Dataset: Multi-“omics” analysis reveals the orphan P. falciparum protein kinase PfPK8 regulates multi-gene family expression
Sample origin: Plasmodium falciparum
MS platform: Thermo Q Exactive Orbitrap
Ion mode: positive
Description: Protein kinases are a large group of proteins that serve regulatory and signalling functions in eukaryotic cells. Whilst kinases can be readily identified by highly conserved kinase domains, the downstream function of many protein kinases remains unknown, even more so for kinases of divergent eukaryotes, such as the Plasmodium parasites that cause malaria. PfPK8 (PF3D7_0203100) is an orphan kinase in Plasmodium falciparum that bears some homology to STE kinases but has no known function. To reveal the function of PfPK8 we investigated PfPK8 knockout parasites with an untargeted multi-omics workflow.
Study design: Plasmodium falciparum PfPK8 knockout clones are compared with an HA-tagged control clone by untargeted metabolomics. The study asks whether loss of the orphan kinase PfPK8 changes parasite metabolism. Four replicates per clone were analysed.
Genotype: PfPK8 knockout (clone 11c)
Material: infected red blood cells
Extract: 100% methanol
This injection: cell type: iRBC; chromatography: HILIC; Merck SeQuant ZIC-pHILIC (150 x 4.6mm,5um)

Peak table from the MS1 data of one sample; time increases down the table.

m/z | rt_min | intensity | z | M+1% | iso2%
912.235 | 3.84 | 1.0e6 | - | - | -
355.070 | 3.84 | 9.8e5 | - | - | -
337.274 | 3.84 | 8.0e5 | - | - | -
680.470 | 3.84 | 8.0e5 | - | - | -
281.051 | 3.84 | 7.0e5 | - | - | -
648.556 | 3.84 | 6.2e5 | - | - | -
849.272 | 3.84 | 5.9e5 | - | - | -
758.221 | 3.84 | 5.3e5 | 1 | 62 | -
595.529 | 3.84 | 5.3e5 | - | - | -
523.117 | 3.84 | 5.1e5 | - | - | -
429.373 | 3.84 | 4.7e5 | - | - | -
604.493 | 3.84 | 3.4e5 | - | - | -
705.213 | 3.84 | 2.3e5 | - | - | -
100.915 | 3.84 | 1.7e5 | - | - | -
698.498 | 3.86 | 1.4e6 | 1 | 53 | -
554.175 | 3.86 | 1.1e6 | 1 | 54 | -
341.305 | 3.86 | 1.0e6 | - | - | -
986.255 | 3.86 | 8.7e5 | - | - | -
684.203 | 3.86 | 8.6e5 | 1 | 71 | -
340.293 | 3.86 | 7.2e5 | - | - | -
348.290 | 3.86 | 7.0e5 | - | - | -
1233.088 | 3.86 | 6.8e5 | - | - | -
538.520 | 3.86 | 5.0e5 | - | - | -
599.544 | 3.86 | 4.7e5 | - | - | -
447.382 | 3.86 | 2.9e5 | - | - | -
654.561 | 3.86 | 2.8e5 | - | - | -
89.953 | 3.86 | 2.7e5 | - | - | -
478.178 | 3.88 | 1.4e6 | 1 | 48 | -
628.197 | 3.88 | 1.2e6 | - | - | -
1130.301 | 3.88 | 1.1e6 | 1 | 85 | 66
513.319 | 3.88 | 1.1e6 | - | - | -
630.195 | 3.88 | 6.6e5 | - | - | -
648.628 | 3.88 | 6.4e5 | - | - | -
1055.295 | 3.88 | 6.3e5 | - | - | -
1206.314 | 3.88 | 6.0e5 | - | - | -
522.117 | 3.88 | 5.9e5 | - | - | -
299.062 | 3.88 | 5.7e5 | - | - | -
1204.321 | 3.88 | 5.6e5 | - | - | -
832.238 | 3.88 | 5.6e5 | - | - | -
494.172 | 3.88 | 4.2e5 | - | - | -
